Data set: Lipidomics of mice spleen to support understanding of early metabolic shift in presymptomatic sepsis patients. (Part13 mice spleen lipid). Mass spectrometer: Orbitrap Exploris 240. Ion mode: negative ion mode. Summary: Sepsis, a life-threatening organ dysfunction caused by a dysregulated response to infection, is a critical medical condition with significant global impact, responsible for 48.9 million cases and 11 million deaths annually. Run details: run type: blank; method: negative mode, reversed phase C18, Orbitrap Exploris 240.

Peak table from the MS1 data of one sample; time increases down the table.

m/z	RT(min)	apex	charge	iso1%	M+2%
389.891	8.57	3.4e4	-	-	-
576.802	8.57	3.3e4	-	-	-
452.845	8.57	2.4e4	-	-	-
306.909	8.57	2.1e4	-	-	-
550.798	8.57	2.1e4	-	-	-
465.247	8.58	2.2e4	-	-	-
238.871	8.59	2.6e4	-	-	-
504.864	8.59	2.5e4	-	-	-
528.863	8.60	2.2e4	-	-	-
541.839	8.61	3.1e4	-	-	-
311.875	8.61	2.1e4	-	-	-
234.761	8.63	3.2e4	-	-	-
790.784	8.63	2.9e4	-	-	-
255.770	8.63	2.5e4	-	-	-
436.816	8.63	2.2e4	-	-	-
462.879	8.63	2.2e4	-	-	-
381.858	8.63	2.1e4	-	-	-
238.932	8.64	2.5e4	-	-	-
508.816	8.64	2.4e4	-	-	-
359.871	8.64	2.3e4	-	-	-
460.857	8.64	2.2e4	-	-	-
306.859	8.66	2.5e4	-	-	-
410.812	8.66	2.2e4	-	-	-
712.775	8.68	3.0e4	-	-	-
650.796	8.70	2.6e4	-	-	-
254.917	8.70	2.6e4	-	-	-
514.834	8.72	2.9e4	-	-	-
582.881	8.72	2.1e4	-	-	-
324.882	8.74	2.5e4	-	-	-
522.195	8.74	2.4e4	-	-	-
728.812	8.74	2.4e4	-	-	-
219.950	8.74	2.4e4	-	-	-
302.899	8.74	2.3e4	-	-	-
495.845	8.76	3.0e4	-	-	-
230.766	8.76	2.5e4	-	-	-
690.843	8.76	2.3e4	-	-	-
305.900	8.76	2.3e4	-	-	-
603.810	8.76	2.1e4	-	-	-
436.877	8.77	2.9e4	-	-	-
666.060	8.77	2.2e4	-	-	-
632.817	8.78	4.2e4	-	-	-
203.845	8.78	3.5e4	-	-	-
488.827	8.78	2.8e4	-	-	-
326.904	8.79	2.8e4	-	-	-
320.875	8.79	2.3e4	-	-	-
370.886	8.79	2.2e4	-	-	-
304.903	8.81	2.3e4	-	-	-
460.876	8.82	3.3e4	-	-	-
362.940	8.84	2.9e4	-	-	-
284.899	8.84	2.1e4	-	-	-
560.886	8.85	2.5e4	-	-	-
311.875	8.85	2.3e4	-	-	-
625.803	8.86	2.4e4	-	-	-
684.827	8.86	2.4e4	-	-	-
312.857	8.87	2.6e4	-	-	-
836.779	8.88	3.2e4	-	-	-
644.787	8.88	3.0e4	-	-	-
262.856	8.88	2.3e4	-	-	-
582.880	8.88	2.2e4	-	-	-
429.877	8.92	2.5e4	-	-	-
764.782	8.92	2.3e4	-	-	-
306.909	8.92	2.2e4	-	-	-
588.820	8.93	3.2e4	-	-	-
233.915	8.93	2.4e4	-	-	-
505.802	8.94	2.8e4	-	-	-
359.871	8.94	2.3e4	-	-	-
322.873	8.94	2.2e4	-	-	-
421.842	8.95	3.3e4	-	-	-
254.924	8.97	2.4e4	-	-	-
296.882	8.98	4.6e4	-	-	-
603.809	8.98	2.5e4	-	-	-
687.774	9.00	3.0e4	-	-	-
227.796	9.02	3.7e4	-	-	-
367.906	9.02	3.5e4	-	-	-
285.853	9.02	3.0e4	-	-	-
275.880	9.02	2.4e4	-	-	-
203.060	9.02	2.2e4	-	-	-
690.778	9.04	2.2e4	-	-	-
513.169	9.05	2.6e4	-	-	-
336.930	9.05	2.6e4	-	-	-
211.949	9.06	2.5e4	-	-	-
379.935	9.06	2.4e4	-	-	-
246.892	9.06	2.2e4	-	-	-
281.854	9.07	2.2e4	-	-	-
250.980	9.07	2.1e4	-	-	-
631.818	9.08	2.5e4	-	-	-
525.866	9.10	3.0e4	-	-	-
201.822	9.10	2.6e4	-	-	-
388.874	9.11	3.0e4	-	-	-
370.886	9.11	2.5e4	-	-	-
660.825	9.12	3.7e4	-	-	-
238.871	9.12	3.6e4	-	-	-
696.794	9.12	2.9e4	-	-	-
329.085	9.12	2.8e4	-	-	-
302.899	9.12	2.8e4	-	-	-
582.880	9.12	2.6e4	-	-	-
780.761	9.12	2.5e4	-	-	-
452.844	9.12	2.3e4	-	-	-
492.831	9.13	4.2e4	-	-	-
211.831	9.13	3.5e4	-	-	-
716.777	9.13	2.9e4	-	-	-
508.816	9.13	2.6e4	-	-	-
243.947	9.13	2.4e4	-	-	-
528.863	9.13	2.2e4	-	-	-
227.895	9.14	5.7e4	-	-	-
644.851	9.14	5.4e4	-	-	-
574.177	9.14	4.3e4	-	-	-
291.200	9.14	4.2e4	-	-	-
626.253	9.14	3.8e4	-	-	-
519.850	9.14	2.8e4	-	-	-
448.100	9.14	2.7e4	-	-	-
439.888	9.14	2.7e4	-	-	-
412.192	9.14	2.5e4	-	-	-
221.851	9.14	2.4e4	-	-	-
419.074	9.14	2.3e4	-	-	-
410.899	9.14	2.2e4	-	-	-
293.179	9.15	5.9e4	-	-	-
592.837	9.15	5.1e4	-	-	-
219.863	9.15	5.0e4	-	-	-
344.885	9.15	4.9e4	-	-	-
582.818	9.15	4.5e4	-	-	-
514.164	9.15	3.4e4	-	-	-
722.795	9.15	3.4e4	-	-	-
462.879	9.15	2.9e4	-	-	-
541.839	9.15	2.7e4	-	-	-
520.832	9.15	2.6e4	-	-	-
728.752	9.15	2.4e4	-	-	-
572.848	9.15	2.1e4	-	-	-
361.889	9.16	4.9e4	-	-	-
704.299	9.16	4.8e4	-	-	-
456.132	9.16	4.6e4	-	-	-
566.835	9.16	4.4e4	-	-	-
353.200	9.16	3.7e4	-	-	-
492.362	9.16	3.6e4	-	-	-
514.833	9.16	3.5e4	-	-	-
550.798	9.16	3.5e4	-	-	-
634.822	9.16	2.8e4	-	-	-
452.863	9.16	2.7e4	-	-	-
323.900	9.16	2.7e4	-	-	-
465.247	9.16	2.5e4	-	-	-
337.205	9.16	2.5e4	-	-	-
429.877	9.16	2.2e4	-	-	-
501.859	9.17	3.7e4	-	-	-
764.781	9.17	2.4e4	-	-	-
397.226	9.17	2.3e4	-	-	-
554.869	9.18	5.7e4	-	-	-
700.804	9.18	4.7e4	-	-	-
222.028	9.18	2.4e4	-	-	-
576.802	9.19	5.1e4	-	-	-
298.156	9.19	4.2e4	-	-	-
384.161	9.19	3.5e4	-	-	-
305.215	9.19	2.9e4	-	-	-
312.857	9.19	2.8e4	-	-	-
774.745	9.19	2.8e4	-	-	-
712.838	9.19	2.7e4	-	-	-
256.822	9.19	2.3e4	-	-	-
306.859	9.19	2.3e4	-	-	-
686.771	9.19	2.3e4	-	-	-
441.892	9.19	2.2e4	-	-	-
444.881	9.19	2.2e4	-	-	-
518.833	9.21	4.2e4	-	-	-
565.281	9.22	3.9e4	-	-	-
436.816	9.22	2.6e4	-	-	-
328.904	9.22	2.4e4	-	-	-
334.939	9.22	2.2e4	-	-	-
417.077	9.22	2.1e4	-	-	-
644.789	9.23	4.7e4	-	-	-
310.858	9.23	3.4e4	-	-	-
690.779	9.23	3.1e4	-	-	-
522.195	9.23	3.0e4	-	-	-
535.289	9.23	2.9e4	-	-	-
420.068	9.23	2.7e4	-	-	-
712.775	9.24	3.2e4	-	-	-
273.918	9.24	2.3e4	-	-	-
608.331	9.25	3.4e4	-	-	-
367.906	9.25	2.5e4	-	-	-
257.955	9.25	2.4e4	-	-	-
316.887	9.26	5.1e4	-	-	-
706.760	9.26	2.2e4	-	-	-
576.175	9.26	2.2e4	-	-	-
248.850	9.27	2.8e4	-	-	-
305.900	9.27	2.7e4	-	-	-
379.156	9.27	2.6e4	-	-	-
223.848	9.27	2.2e4	-	-	-
311.875	9.27	2.1e4	-	-	-
216.780	9.28	3.2e4	-	-	-
238.932	9.29	3.2e4	-	-	-
203.060	9.29	2.6e4	-	-	-
393.172	9.29	2.6e4	-	-	-
309.895	9.29	2.1e4	-	-	-
334.939	9.31	2.2e4	-	-	-
246.853	9.32	2.2e4	-	-	-
513.169	9.33	2.7e4	-	-	-
254.917	9.33	2.5e4	-	-	-
650.795	9.33	2.3e4	-	-	-
728.812	9.33	2.3e4	-	-	-
424.843	9.33	2.1e4	-	-	-
432.857	9.34	2.8e4	-	-	-
631.818	9.34	2.2e4	-	-	-
291.884	9.35	2.3e4	-	-	-
544.840	9.35	2.1e4	-	-	-
250.981	9.35	2.1e4	-	-	-
790.783	9.35	2.1e4	-	-	-
328.881	9.36	2.7e4	-	-	-
541.839	9.36	2.3e4	-	-	-
582.880	9.38	2.4e4	-	-	-
671.799	9.38	2.4e4	-	-	-
687.773	9.39	2.7e4	-	-	-
253.827	9.39	2.7e4	-	-	-
560.886	9.39	2.3e4	-	-	-
706.758	9.39	2.3e4	-	-	-
500.845	9.41	2.6e4	-	-	-
450.845	9.41	2.3e4	-	-	-
562.817	9.41	2.3e4	-	-	-
526.848	9.41	2.1e4	-	-	-
587.837	9.42	2.6e4	-	-	-
206.966	9.42	2.5e4	-	-	-
439.888	9.43	2.6e4	-	-	-
712.838	9.43	2.5e4	-	-	-
208.936	9.44	2.7e4	-	-	-
379.156	9.44	2.5e4	-	-	-
244.849	9.45	2.6e4	-	-	-
618.785	9.46	3.6e4	-	-	-
541.839	9.47	2.7e4	-	-	-
520.832	9.48	2.8e4	-	-	-
326.904	9.49	3.1e4	-	-	-
504.864	9.49	2.7e4	-	-	-
336.930	9.49	2.1e4	-	-	-
265.904	9.49	2.1e4	-	-	-
625.803	9.51	2.9e4	-	-	-
311.875	9.51	2.3e4	-	-	-
522.195	9.51	2.2e4	-	-	-
318.852	9.52	2.3e4	-	-	-
589.832	9.52	2.1e4	-	-	-
318.937	9.53	3.3e4	-	-	-
256.822	9.53	2.4e4	-	-	-
587.838	9.54	2.2e4	-	-	-
619.225	9.54	2.1e4	-	-	-
410.899	9.55	2.3e4	-	-	-
687.774	9.55	2.3e4	-	-	-
258.819	9.56	2.4e4	-	-	-
432.856	9.56	2.1e4	-	-	-
206.966	9.57	2.4e4	-	-	-
299.905	9.57	2.3e4	-	-	-
254.924	9.58	2.2e4	-	-	-
302.899	9.58	2.2e4	-	-	-
495.844	9.59	3.0e4	-	-	-
617.227	9.61	2.9e4	-	-	-
702.808	9.62	3.1e4	-	-	-
211.949	9.62	2.7e4	-	-	-
291.200	9.62	2.5e4	-	-	-
519.850	9.62	2.2e4	-	-	-
328.904	9.63	2.3e4	-	-	-
439.888	9.63	2.2e4	-	-	-
320.875	9.65	2.6e4	-	-	-
550.798	9.65	2.5e4	-	-	-
450.845	9.65	2.1e4	-	-	-
257.955	9.67	2.7e4	-	-	-
323.900	9.68	2.4e4	-	-	-
560.885	9.68	2.2e4	-	-	-
361.889	9.69	3.1e4	-	-	-
354.913	9.69	2.6e4	-	-	-
279.857	9.69	2.5e4	-	-	-
712.775	9.69	2.4e4	-	-	-
588.820	9.69	2.3e4	-	-	-
420.068	9.69	2.3e4	-	-	-
203.060	9.69	2.3e4	-	-	-
530.867	9.69	2.2e4	-	-	-
309.895	9.70	2.5e4	-	-	-
304.903	9.70	2.4e4	-	-	-
574.178	9.70	2.3e4	-	-	-
212.911	9.72	5.7e4	-	-	-
250.145	9.72	2.5e4	-	-	-
221.851	9.72	2.2e4	-	-	-
298.156	9.73	2.2e4	-	-	-
696.794	9.74	3.0e4	-	-	-
273.918	9.74	2.1e4	-	-	-
491.359	9.75	3.6e4	-	-	-
243.947	9.77	2.4e4	-	-	-
379.156	9.77	2.2e4	-	-	-
244.849	9.78	2.3e4	-	-	-
322.873	9.79	2.4e4	-	-	-
441.892	9.79	2.2e4	-	-	-
718.784	9.79	2.1e4	-	-	-
758.764	9.81	2.9e4	-	-	-
304.903	9.81	2.4e4	-	-	-
374.846	9.81	2.2e4	-	-	-
278.828	9.82	5.1e4	-	-	-
508.816	9.82	2.1e4	-	-	-
517.112	9.83	2.2e4	-	-	-
306.859	9.84	2.3e4	-	-	-
311.875	9.85	3.2e4	-	-	-
836.779	9.85	2.5e4	-	-	-
712.775	9.85	2.1e4	-	-	-
482.811	9.86	5.1e4	-	-	-
439.888	9.86	2.4e4	-	-	-
379.935	9.86	2.2e4	-	-	-
262.858	9.87	5.7e4	-	-	-
361.889	9.87	5.2e4	-	-	-
550.798	9.87	4.8e4	-	-	-
297.908	9.87	4.7e4	-	-	-
522.195	9.87	4.2e4	-	-	-
390.873	9.87	3.8e4	-	-	-
213.872	9.87	3.4e4	-	-	-
323.997	9.87	3.4e4	-	-	-
233.915	9.87	3.2e4	-	-	-
315.965	9.87	2.9e4	-	-	-
211.831	9.87	2.6e4	-	-	-
323.900	9.87	2.5e4	-	-	-
514.164	9.87	2.4e4	-	-	-
436.817	9.87	2.4e4	-	-	-
246.965	9.87	2.3e4	-	-	-
229.881	9.87	2.2e4	-	-	-
254.924	9.87	2.1e4	-	-	-
456.132	9.89	4.2e4	-	-	-
203.060	9.90	2.2e4	-	-	-
560.885	9.92	2.1e4	-	-	-
410.898	9.93	2.3e4	-	-	-
212.929	9.94	3.0e4	-	-	-
279.857	9.96	2.9e4	-	-	-
432.857	9.96	2.2e4	-	-	-
328.904	9.96	2.2e4	-	-	-
505.802	9.97	2.5e4	-	-	-
504.864	9.98	2.6e4	-	-	-
687.774	9.99	2.8e4	-	-	-
362.940	10.00	3.5e4	-	-	-
223.848	10.00	2.2e4	-	-	-
255.770	10.01	2.9e4	-	-	-
393.171	10.01	2.6e4	-	-	-
280.941	10.01	2.3e4	-	-	-
588.820	10.03	3.1e4	-	-	-
712.838	10.03	3.0e4	-	-	-
790.783	10.04	3.6e4	-	-	-
722.795	10.05	4.0e4	-	-	-
218.982	10.05	2.6e4	-	-	-
617.226	10.05	2.5e4	-	-	-
625.803	10.05	2.5e4	-	-	-
323.900	10.05	2.2e4	-	-	-
587.836	10.05	2.2e4	-	-	-
504.805	10.05	2.1e4	-	-	-
203.060	10.06	2.1e4	-	-	-
243.947	10.07	2.3e4	-	-	-
520.833	10.08	3.4e4	-	-	-
410.812	10.08	2.5e4	-	-	-
247.840	10.08	2.3e4	-	-	-
564.829	10.09	3.0e4	-	-	-
462.879	10.09	2.7e4	-	-	-
690.844	10.09	2.4e4	-	-	-
690.777	10.09	2.1e4	-	-	-
508.816	10.10	2.4e4	-	-	-
419.074	10.11	2.4e4	-	-	-
514.833	10.11	2.3e4	-	-	-
755.760	10.11	2.1e4	-	-	-
328.881	10.12	2.4e4	-	-	-
500.141	10.14	2.4e4	-	-	-
306.858	10.15	2.2e4	-	-	-
265.887	10.16	2.8e4	-	-	-
312.857	10.16	2.6e4	-	-	-
519.849	10.17	2.7e4	-	-	-
432.857	10.17	2.2e4	-	-	-
752.812	10.17	2.2e4	-	-	-
201.071	10.18	3.8e4	-	-	-
424.843	10.18	2.7e4	-	-	-
359.871	10.18	2.2e4	-	-	-
564.829	10.19	2.5e4	-	-	-
631.816	10.19	2.2e4	-	-	-
232.764	10.20	4.2e4	-	-	-
227.796	10.20	3.7e4	-	-	-
295.043	10.20	3.3e4	-	-	-
250.145	10.20	2.9e4	-	-	-
304.903	10.20	2.7e4	-	-	-
265.904	10.20	2.2e4	-	-	-
452.845	10.21	2.9e4	-	-	-
441.891	10.21	2.2e4	-	-	-
603.809	10.21	2.1e4	-	-	-
306.909	10.22	2.2e4	-	-	-
212.946	10.22	2.1e4	-	-	-
582.818	10.23	3.0e4	-	-	-
324.882	10.23	2.5e4	-	-	-
208.977	10.24	5.4e4	-	-	-
473.852	10.24	3.5e4	-	-	-
381.858	10.24	3.2e4	-	-	-
305.899	10.24	2.7e4	-	-	-
336.930	10.24	2.4e4	-	-	-
309.895	10.24	2.4e4	-	-	-
513.169	10.24	2.1e4	-	-	-
359.973	10.26	4.2e4	-	-	-
275.906	10.26	3.2e4	-	-	-
312.857	10.26	2.2e4	-	-	-
293.884	10.27	5.4e4	-	-	-
522.195	10.27	4.7e4	-	-	-
315.965	10.27	4.6e4	-	-	-
233.915	10.27	3.6e4	-	-	-
299.905	10.27	3.5e4	-	-	-
299.919	10.27	3.4e4	-	-	-
318.937	10.27	3.3e4	-	-	-
379.935	10.27	2.4e4	-	-	-
436.816	10.27	2.3e4	-	-	-
203.845	10.28	3.8e4	-	-	-
790.782	10.28	2.3e4	-	-	-
